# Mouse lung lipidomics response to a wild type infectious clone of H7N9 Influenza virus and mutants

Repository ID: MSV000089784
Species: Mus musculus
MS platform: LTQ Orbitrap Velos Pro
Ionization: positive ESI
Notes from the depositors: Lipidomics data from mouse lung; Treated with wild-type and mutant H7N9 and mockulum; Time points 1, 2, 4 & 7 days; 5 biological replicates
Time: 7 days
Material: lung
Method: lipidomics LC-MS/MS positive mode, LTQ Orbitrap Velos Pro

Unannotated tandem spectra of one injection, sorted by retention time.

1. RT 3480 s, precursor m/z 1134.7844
367.210 13
429.185 15
575.609 13
612.674 29
630.785 312
640.111 15
648.665 54
792.726 50
810.808 33
822.444 15
929.878 19
954.932 84
971.954 16
972.867 90
1005.216 15
1021.223 15
1116.836 999
1117.849 26

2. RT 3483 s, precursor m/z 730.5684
184.047 14
337.242 25
338.282 52
339.362 39
340.285 16
341.333 13
364.287 33
365.279 49
366.304 40
367.331 10
390.311 51
391.288 92
392.320 188
393.320 211
394.300 147
589.609 999
590.530 22
712.596 101

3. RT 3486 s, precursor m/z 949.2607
282.795 359
610.132 247
648.577 247
649.540 219
652.084 261
653.053 259
697.383 254
728.195 222
742.376 357
769.722 486
776.050 258
850.075 505
887.229 206
889.926 545
893.626 293
914.031 244
931.071 531
931.936 999

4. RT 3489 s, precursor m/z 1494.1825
606.726 40
720.649 90
721.698 32
734.641 84
746.641 612
747.674 999
748.669 642
760.673 186
761.733 134
762.776 92
773.749 40
774.750 67
917.724 55
918.777 32
929.770 41
930.743 68
931.866 71
1435.211 65

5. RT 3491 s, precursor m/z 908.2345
149.045 127
167.055 31
221.083 16
223.063 159
225.043 83
266.999 59
281.051 271
285.009 392
297.082 26
299.061 306
324.986 16
341.018 240
344.982 24
355.069 999
359.028 410
371.102 44
415.035 34
429.088 98

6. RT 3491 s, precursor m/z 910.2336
149.044 193
223.063 186
225.043 126
267.001 91
281.049 210
285.009 427
286.007 98
287.007 101
299.061 351
300.061 104
301.057 142
341.016 215
343.016 145
355.069 999
356.070 373
357.067 528
359.027 357
361.026 125

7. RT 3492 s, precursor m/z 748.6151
184.047 999
185.037 260
186.029 81
364.340 14
509.510 11
606.664 15
607.641 120
624.685 18

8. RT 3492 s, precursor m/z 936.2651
267.070 110
281.006 132
340.981 397
355.073 761
371.137 654
415.190 64
429.180 538
445.196 999
447.105 91
493.419 91
503.205 82
518.936 188
521.191 73
555.258 63
565.031 88
877.622 300
918.236 93
918.918 98

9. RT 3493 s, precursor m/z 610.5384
149.045 105
221.084 200
239.094 83
262.253 23
264.268 86
281.051 123
283.263 37
285.009 120
299.062 143
313.274 50
337.274 29
344.975 19
355.069 999
400.985 65
415.037 93
418.995 44
489.056 24
575.503 18

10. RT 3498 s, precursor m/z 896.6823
184.084 59
308.099 46
447.168 56
490.477 93
520.234 64
579.492 43
711.699 381
713.734 56
755.692 44
793.160 43
798.437 54
819.612 41
836.646 111
837.666 172
838.674 999
862.048 53
878.842 400
879.810 79

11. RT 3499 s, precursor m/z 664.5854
183.965 14
552.355 45
553.368 122
602.580 15
607.618 16
608.461 255
609.427 999
610.207 16
620.652 16
630.657 39
647.546 66
648.523 21

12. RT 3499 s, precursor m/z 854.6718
183.962 402
184.958 39
470.401 60
490.482 40
598.405 26
636.557 25
655.530 110
669.656 153
671.559 72
713.801 56
756.796 24
795.588 325
796.641 999
811.616 50
812.455 29
818.887 38
836.762 731
837.721 51

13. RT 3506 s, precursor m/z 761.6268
184.046 999
185.053 222
186.118 52
505.452 23
620.662 13
702.762 30
743.795 126

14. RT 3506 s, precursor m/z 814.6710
125.000 35
184.073 999
185.077 250
186.078 130

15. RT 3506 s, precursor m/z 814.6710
183.958 999
184.972 294
185.983 108
525.403 12
629.696 17
673.530 54
754.601 19
755.593 14
771.641 90
795.691 86
796.692 101

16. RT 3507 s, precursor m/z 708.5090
184.073 146
185.077 29
186.078 14
439.202 54
495.266 713
551.327 999
607.390 558
663.452 111

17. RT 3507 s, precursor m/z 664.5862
551.389 37
552.363 132
607.487 140
608.428 999
609.127 41
629.590 19
646.506 18

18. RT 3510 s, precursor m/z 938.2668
266.969 519
281.131 458
355.109 363
356.075 523
357.144 611
371.238 889
372.144 999
373.336 479
429.101 724
431.206 343
444.966 268
447.186 288
521.349 285
626.024 290
879.716 696
888.960 297
920.078 368
920.842 386

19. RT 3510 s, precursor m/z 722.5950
104.107 12
125.000 31
184.073 999
185.077 269
186.077 115
598.553 17

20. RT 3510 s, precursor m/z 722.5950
183.990 999
184.996 315
185.982 136
581.503 11
598.674 120

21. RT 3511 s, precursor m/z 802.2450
184.022 999
185.010 152
186.098 25
385.275 37
418.312 87
660.645 67
661.646 52
677.614 313
678.616 199
679.625 31
703.676 20
742.652 124
743.606 64
757.664 30
758.612 265
759.585 212
783.771 35
784.685 73

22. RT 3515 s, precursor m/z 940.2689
267.110 525
281.084 730
297.317 478
341.124 591
358.242 391
359.156 375
360.094 436
371.131 932
372.285 570
374.310 741
445.155 450
491.416 370
598.803 999
757.685 505
880.769 721
905.177 450
921.843 803
922.782 634

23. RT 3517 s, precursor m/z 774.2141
183.991 999
184.985 142
186.055 21
207.050 47
237.008 596
311.066 79
355.123 103
371.085 124
385.184 42
390.310 15
429.050 43
459.120 36
503.071 24
631.626 18
632.584 200
633.589 57
650.609 210
731.601 87

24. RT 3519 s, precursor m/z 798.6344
184.000 999
184.994 186
186.017 46
511.501 13
615.672 12
655.712 28
656.640 49
657.606 385
738.689 16
739.566 35
755.630 90

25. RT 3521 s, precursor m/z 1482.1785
718.626 14
719.905 57
720.631 999
721.638 29
734.617 131
735.609 47
736.625 21
746.684 45
747.713 58
748.671 49
761.964 39
762.625 682
763.571 47
776.635 140
805.830 15
903.622 47
945.682 86
1423.399 59

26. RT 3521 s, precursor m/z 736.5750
125.000 35
146.981 12
184.073 999
185.077 228
186.078 99
266.284 93
294.315 145
295.318 21

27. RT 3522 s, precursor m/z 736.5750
184.014 999
185.004 280
185.996 114
266.324 28
294.307 61
295.326 16
497.464 11
498.417 13
589.650 11
590.628 35
611.907 22
612.615 57
677.712 14
718.727 13

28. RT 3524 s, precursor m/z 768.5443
184.030 36
341.339 13
563.601 17
585.615 13
627.579 999
628.297 38
709.555 539
710.361 20
725.532 117

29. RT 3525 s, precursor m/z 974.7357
370.169 55
375.135 47
624.362 36
630.725 65
631.819 99
632.747 121
651.622 39
669.038 35
707.331 42
834.824 44
894.099 34
911.900 68
915.770 46
931.366 35
938.886 73
946.962 60
956.833 999
957.857 41

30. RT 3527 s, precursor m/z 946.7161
292.064 103
519.469 36
604.734 153
631.566 29
650.168 36
721.648 43
762.932 141
763.687 666
764.661 38
777.776 28
784.716 141
805.725 39
866.112 29
870.856 41
883.990 40
887.764 82
928.748 999
929.663 39
